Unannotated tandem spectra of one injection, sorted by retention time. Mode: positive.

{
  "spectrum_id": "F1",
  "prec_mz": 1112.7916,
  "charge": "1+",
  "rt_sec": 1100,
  "mz": [661.4499, 643.4401, 1094.9622, 625.4699, 592.2979, 947.8721, 647.4609],
  "ab": [100, 43, 19, 7, 4, 4, 2]
}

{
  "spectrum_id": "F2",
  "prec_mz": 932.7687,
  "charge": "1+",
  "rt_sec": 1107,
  "mz": [914.7621, 932.7612, 915.6674, 913.8125, 897.8552, 900.9522, 336.1830, 896.9217, 654.4006, 653.5731, 636.5098, 901.6791, 880.0052, 873.6048, 889.0339, 886.7810, 499.3022, 879.0630, 834.7640, 413.3107, 905.5912, 395.3365],
  "ab": [100, 59, 51, 15, 15, 13, 13, 11, 8, 8, 6, 5, 5, 5, 5, 4, 4, 4, 4, 4, 4, 4]
}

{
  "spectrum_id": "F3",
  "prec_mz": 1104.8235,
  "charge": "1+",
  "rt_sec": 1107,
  "mz": [609.3926, 632.5330, 296.1967, 547.4422, 314.2073, 478.4247, 450.4282, 660.5254, 614.5237, 201.1231, 591.3810, 604.8361, 529.4452, 496.3035, 468.2899, 561.4576, 690.4492, 116.0056, 838.1703, 659.9490, 678.5232, 1094.1475],
  "ab": [100, 92, 63, 62, 48, 48, 44, 44, 43, 34, 33, 30, 30, 29, 28, 28, 27, 26, 25, 25, 25, 25]
}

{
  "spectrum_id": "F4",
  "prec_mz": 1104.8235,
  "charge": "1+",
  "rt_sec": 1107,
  "mz": [627.4742, 609.4631, 1086.9318, 558.4312, 591.5234, 973.8561, 645.4708, 955.7625, 628.2102, 478.2806],
  "ab": [100, 48, 24, 7, 5, 5, 3, 3, 2, 2]
}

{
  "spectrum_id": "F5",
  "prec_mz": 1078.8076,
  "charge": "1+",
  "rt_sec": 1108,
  "mz": [609.3947, 521.4308, 606.5193, 591.3870, 496.3105, 296.1957, 201.1233, 634.5154, 314.2073, 424.4131, 397.2429, 452.4084, 627.4097, 478.2993, 539.4406, 173.1280, 581.3974, 588.5099, 510.3266, 427.2888, 379.2333, 383.2284],
  "ab": [100, 86, 58, 54, 41, 40, 39, 38, 36, 36, 31, 30, 29, 26, 25, 24, 23, 21, 20, 19, 16, 16]
}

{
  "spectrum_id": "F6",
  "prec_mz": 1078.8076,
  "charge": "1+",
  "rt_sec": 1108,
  "mz": [627.4493, 609.4563, 1060.8744, 558.4050, 947.7520, 591.4911, 929.8668, 645.5214],
  "ab": [100, 45, 26, 6, 6, 4, 3, 2]
}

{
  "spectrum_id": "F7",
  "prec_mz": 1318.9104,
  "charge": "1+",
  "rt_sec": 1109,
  "mz": [1301.1473, 899.9062, 1051.9323, 992.4326, 1303.4154, 997.6088, 1168.6355, 787.7440, 1300.1304, 1207.7174, 875.8516, 1120.0090, 690.7014, 972.2183, 880.5547, 685.8087, 605.8481, 607.2617, 1105.7957, 456.4103, 853.7994, 1302.3986],
  "ab": [100, 61, 60, 50, 47, 43, 42, 41, 40, 37, 36, 35, 31, 29, 28, 28, 27, 25, 24, 23, 22, 22]
}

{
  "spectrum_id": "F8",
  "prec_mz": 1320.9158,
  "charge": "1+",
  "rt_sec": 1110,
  "mz": [1303.0889, 1302.2484, 853.6959, 980.8783, 1200.1835, 1292.9054, 892.8013, 554.5330, 293.1858, 927.5458, 1000.0361, 1255.3586, 1097.8698, 1182.0377, 551.9358, 527.5925, 747.9334, 884.2530, 1002.8044, 1259.2737, 1122.8138, 909.0018],
  "ab": [100, 51, 30, 24, 23, 21, 20, 16, 15, 15, 14, 14, 14, 14, 13, 13, 12, 12, 12, 12, 11, 11]
}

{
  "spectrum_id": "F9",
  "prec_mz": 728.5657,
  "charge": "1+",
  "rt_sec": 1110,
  "mz": [184.0730, 569.5116, 587.5212, 551.5013, 303.2873, 363.3079, 302.2831, 362.3034, 95.0851, 109.1009, 709.6556, 168.0780, 312.3228, 710.6641, 132.0656, 123.1165, 313.3299, 523.5073],
  "ab": [100, 17, 16, 10, 7, 6, 6, 4, 4, 3, 3, 3, 3, 3, 2, 2, 2, 2]
}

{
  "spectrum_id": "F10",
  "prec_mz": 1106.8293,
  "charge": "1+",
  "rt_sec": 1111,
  "mz": [628.5034, 1088.9907, 629.4451, 627.4966, 610.4579, 611.4374, 609.4802, 975.8892, 592.4409, 957.8245, 560.3961, 558.5974, 593.4713, 559.5040, 646.5555, 645.5832, 591.5952, 497.3971, 975.0078],
  "ab": [100, 64, 60, 55, 49, 32, 25, 7, 6, 5, 4, 4, 4, 4, 3, 3, 2, 2, 2]
}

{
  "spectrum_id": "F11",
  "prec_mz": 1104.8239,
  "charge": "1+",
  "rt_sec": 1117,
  "mz": [627.4407, 609.4638, 1086.9216, 591.4896, 973.9191, 558.4376, 955.8987, 496.4053, 991.8012, 478.3722],
  "ab": [100, 46, 26, 4, 4, 4, 3, 3, 2, 2]
}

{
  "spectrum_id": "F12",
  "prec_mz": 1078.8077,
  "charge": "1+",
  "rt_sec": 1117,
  "mz": [627.4717, 609.4683, 1060.9430, 591.5231, 947.9482, 558.5107, 929.7557, 645.5495],
  "ab": [100, 45, 37, 7, 5, 4, 4, 3]
}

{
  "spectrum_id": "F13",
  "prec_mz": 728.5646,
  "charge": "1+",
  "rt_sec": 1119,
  "mz": [184.0728, 168.0782, 587.5206, 569.5087, 104.1064, 109.1008, 551.5001, 95.0854, 638.5985, 97.1002, 135.1159, 490.3682, 132.0652, 121.1002, 123.1164, 573.4877],
  "ab": [100, 7, 6, 5, 4, 4, 4, 3, 3, 3, 3, 3, 2, 2, 2, 2]
}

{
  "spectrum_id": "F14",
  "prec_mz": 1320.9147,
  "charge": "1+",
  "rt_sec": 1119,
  "mz": [1303.1012, 617.6706, 994.0984, 1160.2489, 1293.2037, 1104.2832, 1302.2123, 753.4685, 788.1090, 1252.8203, 1267.0294, 886.3524, 713.8622, 1265.0612, 1139.8975, 904.8000, 1034.1819, 1084.9391, 1259.1945, 1208.1882, 730.6329, 1172.3297],
  "ab": [100, 62, 55, 39, 27, 24, 22, 22, 21, 21, 20, 19, 18, 18, 17, 16, 16, 16, 16, 16, 15, 15]
}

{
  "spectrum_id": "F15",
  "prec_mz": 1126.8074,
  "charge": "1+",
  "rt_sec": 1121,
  "mz": [1126.8041, 643.3752, 620.5388, 535.4456, 201.1214, 742.4603, 208.9325, 1108.2887, 644.1555, 985.5228, 1090.8051, 584.8511, 1001.4290, 1107.3804, 473.6795, 238.1745, 1026.0914, 402.2266, 626.7339, 875.5974, 915.0635, 124.0409],
  "ab": [100, 13, 11, 10, 5, 4, 4, 4, 4, 4, 4, 4, 4, 3, 3, 3, 3, 3, 3, 3, 3, 3]
}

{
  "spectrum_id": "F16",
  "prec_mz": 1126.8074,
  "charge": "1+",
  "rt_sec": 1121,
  "mz": [661.4364, 643.4207, 1108.9340, 625.4703, 592.3807, 675.5505, 961.9045, 662.1631],
  "ab": [100, 46, 18, 6, 4, 4, 3, 3]
}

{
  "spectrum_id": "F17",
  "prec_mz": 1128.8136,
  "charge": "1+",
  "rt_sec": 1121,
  "mz": [662.4819, 663.4414, 644.4976, 1111.0084, 661.5181, 645.5151, 643.4669, 963.9621, 676.5760, 593.5309, 625.5996, 677.4641, 627.5362, 626.6443, 675.5690, 659.5635, 658.4266, 1092.9119, 594.4178, 1100.8318, 592.5267, 946.0322],
  "ab": [100, 75, 55, 49, 40, 35, 27, 6, 5, 5, 4, 4, 4, 4, 3, 3, 3, 3, 2, 2, 2, 2]
}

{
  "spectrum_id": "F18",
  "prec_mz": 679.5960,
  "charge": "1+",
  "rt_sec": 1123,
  "mz": [338.2589, 661.6451, 397.3576, 366.3428, 660.6889, 151.9816, 184.0299, 662.5383, 524.5614, 339.2428, 620.6802, 356.3551, 643.6598, 623.4876, 538.5961, 425.4085],
  "ab": [100, 38, 21, 12, 12, 10, 6, 6, 5, 5, 5, 4, 4, 4, 3, 2]
}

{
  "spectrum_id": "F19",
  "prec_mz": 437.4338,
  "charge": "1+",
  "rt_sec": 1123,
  "mz": [419.4037, 401.4309, 109.1145, 97.1071, 95.0764, 123.0936, 111.0760, 137.1608, 331.3049, 391.3605, 319.2959, 305.3398, 177.0675, 151.1363, 163.1456, 233.1774, 323.2994, 149.0698, 311.2473, 337.3540, 219.1807, 381.3661],
  "ab": [100, 38, 7, 6, 6, 6, 6, 4, 3, 3, 3, 3, 3, 3, 2, 2, 2, 2, 2, 2, 2, 2]
}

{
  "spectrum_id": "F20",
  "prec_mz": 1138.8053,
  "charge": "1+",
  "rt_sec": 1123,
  "mz": [661.4231, 643.4363, 1120.9810, 625.4423, 592.4384, 973.8691, 629.4936, 679.4426, 955.9368, 647.5134, 1080.8795],
  "ab": [100, 62, 27, 5, 4, 4, 3, 2, 2, 2, 2]
}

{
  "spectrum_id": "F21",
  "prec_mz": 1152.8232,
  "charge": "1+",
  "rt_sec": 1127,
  "mz": [675.4835, 657.4743, 661.4808, 1134.9417, 643.4496, 606.5167, 639.4938, 987.8734, 969.9140, 625.4445, 693.5472, 1094.9087],
  "ab": [100, 50, 29, 24, 14, 6, 6, 4, 3, 3, 3, 2]
}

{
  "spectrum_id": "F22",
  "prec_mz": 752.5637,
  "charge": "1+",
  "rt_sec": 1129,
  "mz": [184.0729, 104.1066, 466.3284, 166.0625],
  "ab": [100, 16, 3, 2]
}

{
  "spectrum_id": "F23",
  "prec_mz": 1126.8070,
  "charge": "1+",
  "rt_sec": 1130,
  "mz": [1126.8058, 625.3627, 659.9423, 620.5387, 606.5366, 535.4405, 643.3832, 765.9796, 526.3131, 310.2077, 389.9941, 119.8501, 213.2680, 544.2961, 516.0612, 119.8920, 417.8950, 329.1290, 877.9244, 556.4899, 560.9415, 173.1137],
  "ab": [100, 14, 12, 11, 9, 9, 8, 8, 8, 8, 7, 7, 7, 7, 7, 7, 6, 6, 6, 6, 6, 6]
}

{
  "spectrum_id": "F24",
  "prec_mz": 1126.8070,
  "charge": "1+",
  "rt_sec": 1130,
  "mz": [661.4561, 643.5611, 675.4550, 1108.9470, 657.4921, 625.4384, 961.8934, 943.8197, 592.4487, 639.4807, 647.4540],
  "ab": [100, 50, 41, 27, 21, 6, 5, 4, 3, 2, 2]
}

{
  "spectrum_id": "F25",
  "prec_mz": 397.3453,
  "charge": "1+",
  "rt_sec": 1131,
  "mz": [261.2367, 379.3375, 163.0852, 177.1284, 339.3301, 149.0742, 271.1873, 191.2082, 161.0537, 175.0654, 315.3694, 135.0446, 275.2948, 257.1594, 205.2528, 189.1391, 243.1682, 217.1316, 301.3655, 203.1906, 253.2358, 287.2448],
  "ab": [100, 33, 26, 17, 11, 9, 8, 8, 7, 6, 6, 6, 6, 5, 5, 5, 5, 5, 5, 5, 4, 4]
}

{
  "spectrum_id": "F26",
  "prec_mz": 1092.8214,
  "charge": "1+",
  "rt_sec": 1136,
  "mz": [627.5085, 609.4721, 1074.9209, 641.4754, 961.7859, 558.4431, 623.5470, 591.5651, 645.5851, 943.7989, 478.4174, 628.4876],
  "ab": [100, 44, 25, 6, 5, 5, 3, 3, 3, 3, 2, 2]
}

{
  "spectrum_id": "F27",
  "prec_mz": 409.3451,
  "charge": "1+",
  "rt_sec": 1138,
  "mz": [391.3486, 273.1993, 271.1371, 325.2405, 189.0853, 269.1243, 351.2971, 133.0606, 311.1731, 173.1172, 203.0992, 217.1842, 253.1833, 285.2516, 161.0888, 255.2218, 191.1102, 175.1017, 373.3894, 215.1900, 201.0626, 307.2705],
  "ab": [100, 75, 63, 53, 52, 45, 39, 31, 28, 19, 17, 16, 14, 14, 13, 12, 12, 12, 12, 12, 12, 11]
}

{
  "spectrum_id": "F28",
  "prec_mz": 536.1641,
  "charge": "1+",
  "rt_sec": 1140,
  "mz": [281.0504, 415.0360, 299.0612, 149.0446, 147.0655, 341.0174, 326.9654, 221.0841, 344.9759, 223.0632, 359.0279, 282.0506, 355.0694, 264.2681, 503.1074, 239.0945],
  "ab": [100, 41, 39, 30, 23, 16, 15, 13, 9, 9, 6, 3, 2, 2, 2, 2]
}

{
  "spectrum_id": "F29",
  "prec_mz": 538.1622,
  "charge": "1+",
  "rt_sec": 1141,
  "mz": [283.0475, 281.0504, 417.0338, 149.0445, 282.0508, 301.0582, 147.0653, 299.0609, 343.0143, 328.9622, 221.0838, 300.0618, 151.0412, 346.9730, 416.0357, 223.0659, 415.0347, 149.0618, 341.0171, 361.0257, 326.9643, 342.0173],
  "ab": [100, 84, 71, 46, 40, 39, 35, 32, 20, 19, 17, 16, 13, 11, 11, 10, 10, 9, 8, 8, 7, 7]
}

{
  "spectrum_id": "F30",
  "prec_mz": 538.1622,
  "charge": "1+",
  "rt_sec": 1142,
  "mz": [521.1840, 505.1295, 283.0454, 520.3477, 281.0421, 282.0741],
  "ab": [100, 45, 12, 9, 9, 5]
}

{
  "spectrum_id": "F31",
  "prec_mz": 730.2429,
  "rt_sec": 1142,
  "mz": [184.0730, 237.0788, 575.5022, 311.0976, 104.1066, 163.0605, 251.2373],
  "ab": [100, 65, 31, 4, 2, 2, 2]
}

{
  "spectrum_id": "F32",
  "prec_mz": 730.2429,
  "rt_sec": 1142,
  "mz": [681.2369, 575.5886, 237.0496, 711.6868, 712.7223, 184.0475, 588.6135],
  "ab": [100, 39, 13, 10, 7, 6, 5]
}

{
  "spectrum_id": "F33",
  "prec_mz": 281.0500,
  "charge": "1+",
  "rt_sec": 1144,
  "mz": [263.2437, 246.1393, 245.3106, 264.0124, 266.9300, 262.2566, 253.1882, 180.1886, 195.1792, 261.1273, 170.0918, 181.0336, 264.8726, 136.1273, 131.0755, 137.0224],
  "ab": [100, 21, 18, 18, 16, 15, 11, 10, 7, 7, 6, 5, 4, 3, 3, 3]
}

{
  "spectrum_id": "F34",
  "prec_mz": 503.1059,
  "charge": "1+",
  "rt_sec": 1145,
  "mz": [281.0504, 149.0446, 147.0653, 415.0358, 326.9651, 299.0612, 341.0172, 344.9759, 221.0841, 359.0283, 167.0549, 239.0948, 399.0047],
  "ab": [100, 68, 54, 47, 38, 36, 27, 26, 23, 11, 5, 5, 2]
}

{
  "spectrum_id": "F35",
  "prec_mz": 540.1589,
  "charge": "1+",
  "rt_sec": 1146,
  "mz": [283.0477, 419.0322, 285.0449, 301.0583, 149.0446, 284.0482, 282.0511, 151.0411, 281.0509, 147.0654, 417.0344, 149.0621, 303.0558, 418.0335, 345.0131, 328.9622, 302.0580, 299.0607, 330.9606, 343.0152, 300.0625, 223.0789],
  "ab": [100, 51, 39, 39, 31, 30, 25, 23, 23, 22, 20, 17, 17, 15, 11, 11, 11, 10, 10, 10, 10, 9]
}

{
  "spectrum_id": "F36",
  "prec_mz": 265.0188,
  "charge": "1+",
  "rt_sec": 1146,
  "mz": [247.1965, 186.1500, 169.2068, 219.0838, 245.2177, 151.8259, 254.9448, 123.0930, 132.9778],
  "ab": [100, 21, 15, 13, 8, 8, 6, 5, 4]
}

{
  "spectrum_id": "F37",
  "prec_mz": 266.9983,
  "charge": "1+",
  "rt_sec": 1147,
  "mz": [187.9758, 127.0048, 216.8553, 264.7682, 140.8489, 235.1846, 114.0073, 93.0355, 94.8634],
  "ab": [100, 90, 82, 82, 82, 82, 81, 79, 77]
}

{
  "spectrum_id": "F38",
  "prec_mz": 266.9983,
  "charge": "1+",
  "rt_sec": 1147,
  "mz": [248.9933, 241.9286, 209.1205, 191.1590],
  "ab": [100, 26, 18, 3]
}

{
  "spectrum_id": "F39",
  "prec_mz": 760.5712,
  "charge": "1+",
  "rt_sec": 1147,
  "mz": [184.0729, 185.0764, 186.0771, 498.3777, 500.3934, 496.3622],
  "ab": [100, 23, 9, 6, 3, 3]
}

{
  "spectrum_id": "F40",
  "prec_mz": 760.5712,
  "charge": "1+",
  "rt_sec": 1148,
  "mz": [184.0154, 498.5007, 185.0140, 500.3461, 496.3698, 480.4745, 185.9882, 482.4815, 742.7681, 478.3795, 702.7504],
  "ab": [100, 27, 26, 17, 16, 14, 9, 7, 7, 7, 2]
}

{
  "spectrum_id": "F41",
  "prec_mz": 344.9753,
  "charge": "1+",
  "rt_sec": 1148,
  "mz": [327.1166, 289.2771, 303.2871, 177.0580, 309.7366, 299.0351, 148.9074, 220.8345, 301.0955, 141.0258, 233.1752, 120.9390, 232.2845, 302.1319, 201.1078, 287.2614, 191.2112],
  "ab": [100, 22, 11, 10, 10, 9, 8, 8, 7, 7, 7, 7, 7, 5, 4, 4, 3]
}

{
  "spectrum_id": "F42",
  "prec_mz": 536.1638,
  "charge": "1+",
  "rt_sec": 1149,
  "mz": [281.0505, 415.0360, 299.0612, 149.0447, 147.0655, 341.0173, 326.9652, 221.0841, 344.9759, 223.0633, 359.0279, 503.1072, 355.0693, 239.0944],
  "ab": [100, 41, 39, 28, 23, 16, 14, 12, 9, 8, 6, 2, 2, 2]
}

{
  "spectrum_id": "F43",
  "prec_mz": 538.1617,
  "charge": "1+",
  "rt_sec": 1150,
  "mz": [283.0477, 281.0505, 417.0341, 149.0446, 282.0508, 147.0653, 301.0583, 299.0609, 343.0146, 328.9623, 300.0617, 151.0413, 221.0838, 346.9730, 416.0352, 149.0618, 223.0651, 341.0174, 415.0361, 326.9643, 361.0248, 225.0592],
  "ab": [100, 88, 69, 46, 38, 36, 36, 32, 20, 19, 16, 14, 13, 12, 11, 10, 10, 8, 7, 7, 6, 6]
}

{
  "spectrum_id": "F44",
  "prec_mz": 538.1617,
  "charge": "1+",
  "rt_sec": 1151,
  "mz": [521.1641, 505.0987, 283.0132, 520.4935, 280.9943, 282.0190],
  "ab": [100, 45, 13, 11, 11, 6]
}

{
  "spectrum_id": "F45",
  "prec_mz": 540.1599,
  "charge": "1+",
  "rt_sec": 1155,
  "mz": [283.0478, 419.0316, 285.0451, 149.0446, 284.0482, 301.0584, 151.0412, 281.0506, 147.0655, 282.0505, 149.0621, 303.0559, 418.0336, 302.0586, 417.0351, 328.9626, 345.0120, 343.0154, 223.0797, 300.0620, 299.0610, 330.9607],
  "ab": [100, 52, 40, 36, 34, 34, 27, 26, 25, 25, 18, 16, 15, 14, 14, 14, 13, 13, 11, 11, 10, 10]
}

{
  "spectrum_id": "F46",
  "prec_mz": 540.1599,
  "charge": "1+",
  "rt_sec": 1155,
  "mz": [523.0962, 507.1531, 283.0364, 285.1066, 283.9729, 506.1909, 281.0090, 521.6591, 282.0225],
  "ab": [100, 39, 11, 5, 4, 3, 3, 3, 3]
}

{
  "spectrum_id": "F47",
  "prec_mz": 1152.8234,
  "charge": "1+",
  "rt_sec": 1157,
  "mz": [661.4456, 643.4258, 1134.8866, 675.4508, 625.4027, 657.5147, 987.9673, 592.3243, 606.5190, 1135.9254],
  "ab": [100, 61, 30, 24, 9, 8, 5, 3, 2, 2]
}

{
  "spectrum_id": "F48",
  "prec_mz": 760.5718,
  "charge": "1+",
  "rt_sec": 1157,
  "mz": [184.0730, 185.0766, 186.0773, 500.3939, 129.1019, 496.3621, 393.3467, 536.3717, 518.3616, 498.3777, 236.1490, 124.9994],
  "ab": [100, 23, 9, 8, 6, 5, 4, 4, 3, 2, 2, 2]
}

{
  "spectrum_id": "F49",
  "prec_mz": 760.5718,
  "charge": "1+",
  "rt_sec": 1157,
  "mz": [183.9901, 536.3820, 500.4044, 635.5873, 185.0032, 496.3401, 518.4566, 742.6925, 393.3328, 482.4089, 478.4348, 498.4946, 185.9850, 411.3326, 741.7261, 702.6271, 480.2680, 684.7645, 524.4237],
  "ab": [100, 46, 31, 25, 22, 20, 14, 14, 13, 10, 9, 9, 7, 6, 4, 3, 3, 2, 2]
}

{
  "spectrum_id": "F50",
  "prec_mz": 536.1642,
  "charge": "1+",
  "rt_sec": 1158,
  "mz": [281.0506, 415.0359, 299.0612, 149.0447, 147.0654, 341.0173, 326.9653, 221.0841, 344.9758, 223.0632, 359.0279, 263.2558, 262.2526, 265.2712, 264.2686, 355.0689, 503.1085],
  "ab": [100, 41, 39, 29, 23, 16, 13, 12, 9, 9, 6, 5, 4, 3, 2, 2, 2]
}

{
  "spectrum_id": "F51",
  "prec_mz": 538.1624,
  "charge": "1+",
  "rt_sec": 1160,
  "mz": [283.0476, 281.0504, 417.0340, 149.0446, 282.0508, 147.0654, 301.0586, 299.0612, 343.0148, 328.9625, 221.0841, 300.0618, 149.0621, 346.9736, 151.0414, 223.0684, 416.0373, 341.0174, 415.0350, 361.0266, 326.9653, 150.0436],
  "ab": [100, 90, 70, 46, 40, 35, 34, 34, 19, 18, 15, 14, 12, 12, 11, 10, 9, 9, 8, 7, 7, 6]
}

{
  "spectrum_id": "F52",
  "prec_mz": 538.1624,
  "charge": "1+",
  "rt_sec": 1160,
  "mz": [521.1008, 505.1366, 283.0174, 281.0281, 282.0351, 519.5494, 521.7845, 504.2723],
  "ab": [100, 37, 11, 8, 4, 4, 3, 3]
}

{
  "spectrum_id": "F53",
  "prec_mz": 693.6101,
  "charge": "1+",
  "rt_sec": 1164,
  "mz": [350.3474, 352.3564, 366.3581, 380.3954, 351.3306, 409.4305, 676.7853, 184.0747, 634.6523, 411.4168, 381.3794, 367.3704, 353.3578, 425.4493, 368.3407, 410.4456, 675.7606, 635.6855],
  "ab": [100, 55, 50, 47, 23, 22, 18, 14, 12, 12, 11, 11, 11, 10, 8, 6, 5, 5]
}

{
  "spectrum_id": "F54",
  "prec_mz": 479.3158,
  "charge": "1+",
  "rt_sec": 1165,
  "mz": [461.4569, 447.4122, 443.4917, 460.6553, 462.4865, 423.2891, 408.3944, 465.5344, 395.3458, 353.3758, 419.4029, 226.2234, 269.2354],
  "ab": [100, 33, 14, 12, 10, 6, 6, 4, 4, 2, 2, 2, 2]
}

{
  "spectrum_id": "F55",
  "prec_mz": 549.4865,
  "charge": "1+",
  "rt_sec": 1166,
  "mz": [481.3470, 531.5183, 237.1835, 239.2086, 425.2638, 530.6975, 341.2359, 413.3430, 299.2267, 293.1160, 357.2527, 493.4711, 219.1788, 135.0948, 532.3689, 123.0699, 475.5329, 423.3539, 513.4854, 479.4871, 291.1894, 251.2874],
  "ab": [100, 63, 33, 16, 14, 13, 12, 10, 8, 8, 8, 8, 6, 6, 4, 4, 4, 4, 3, 3, 3, 3]
}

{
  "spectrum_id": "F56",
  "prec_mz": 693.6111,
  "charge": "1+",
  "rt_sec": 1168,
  "mz": [693.6126, 350.2680, 184.0729, 116.0702, 380.3151, 409.3416, 366.2994, 352.2839, 185.0767, 152.0564, 368.2787, 439.3890, 425.3729, 235.2049, 411.3567, 306.2797, 351.2711],
  "ab": [100, 27, 26, 7, 6, 6, 4, 3, 3, 2, 2, 1, 1, 1, 1, 1, 1]
}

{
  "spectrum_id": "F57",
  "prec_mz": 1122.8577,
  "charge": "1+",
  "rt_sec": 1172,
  "mz": [719.7205, 751.6802, 783.6526, 1104.9430, 687.7825, 669.7405, 701.8546, 687.1365, 637.7040, 784.5007, 752.3925, 1105.6884, 765.7335, 1090.8079, 559.5876, 629.4761, 630.5861, 886.6901, 558.3599, 619.8804, 754.6075, 733.9543],
  "ab": [100, 74, 56, 44, 37, 21, 8, 7, 6, 6, 6, 6, 5, 5, 3, 3, 3, 3, 3, 3, 3, 3]
}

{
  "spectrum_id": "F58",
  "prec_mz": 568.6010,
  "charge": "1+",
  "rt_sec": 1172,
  "mz": [550.6500, 551.6366, 532.6399, 312.3706, 296.3273, 549.8409],
  "ab": [100, 17, 6, 6, 5, 5]
}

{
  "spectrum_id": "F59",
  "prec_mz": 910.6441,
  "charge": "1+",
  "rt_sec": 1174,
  "mz": [892.8162, 713.5974, 387.2731, 632.2990, 631.3013, 850.7164, 892.2068, 874.7223, 369.2441, 875.7157, 695.6287, 893.8024, 852.7042, 878.7180, 731.6481, 630.4142, 600.3605, 551.6584, 866.7428, 347.8721, 748.5914, 793.7583],
  "ab": [100, 66, 57, 50, 28, 28, 27, 23, 22, 18, 16, 12, 11, 10, 9, 8, 6, 6, 6, 5, 5, 5]
}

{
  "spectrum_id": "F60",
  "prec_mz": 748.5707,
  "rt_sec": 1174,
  "mz": [184.0730, 185.0766, 186.0773, 706.6527, 486.3783],
  "ab": [100, 24, 10, 4, 2]
}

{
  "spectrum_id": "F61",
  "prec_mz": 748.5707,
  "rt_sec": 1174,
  "mz": [184.0233, 730.7633, 706.7523, 185.0252, 486.4262, 498.4260, 729.7891, 593.6534, 185.9974, 480.5400, 468.5184, 688.8228, 705.7288, 484.3903, 687.8292, 712.8162, 500.4442, 425.5054, 568.5573],
  "ab": [100, 44, 28, 23, 22, 15, 12, 11, 9, 8, 7, 5, 5, 4, 4, 4, 3, 2, 2]
}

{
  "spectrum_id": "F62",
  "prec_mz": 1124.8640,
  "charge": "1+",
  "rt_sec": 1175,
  "mz": [1106.9814, 721.7182, 720.8301, 753.5056, 785.8872, 752.4196, 784.8708, 689.7900, 1088.9246, 719.7878, 688.7007, 671.8203, 767.8241, 1107.8196, 1056.6895, 1066.6395, 783.5291, 1093.0337, 670.7024, 931.8088, 754.2975, 1090.1769],
  "ab": [100, 76, 59, 53, 38, 35, 31, 31, 30, 23, 22, 17, 16, 15, 15, 12, 11, 10, 10, 10, 10, 9]
}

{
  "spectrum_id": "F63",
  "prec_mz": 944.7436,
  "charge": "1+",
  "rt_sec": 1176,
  "mz": [944.7447, 943.1821, 943.0931, 129.0546, 943.0062],
  "ab": [100, 1, 1, 1, 1]
}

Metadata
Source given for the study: soil microbial community
Mass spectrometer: LTQ Orbitrap Velos Pro
Preparation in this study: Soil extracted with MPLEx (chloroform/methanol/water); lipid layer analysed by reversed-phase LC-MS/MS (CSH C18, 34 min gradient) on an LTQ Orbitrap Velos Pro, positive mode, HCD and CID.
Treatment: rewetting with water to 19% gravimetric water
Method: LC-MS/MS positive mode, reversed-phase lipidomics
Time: 180 min after wet-up
Material: arid grassland soil
Study: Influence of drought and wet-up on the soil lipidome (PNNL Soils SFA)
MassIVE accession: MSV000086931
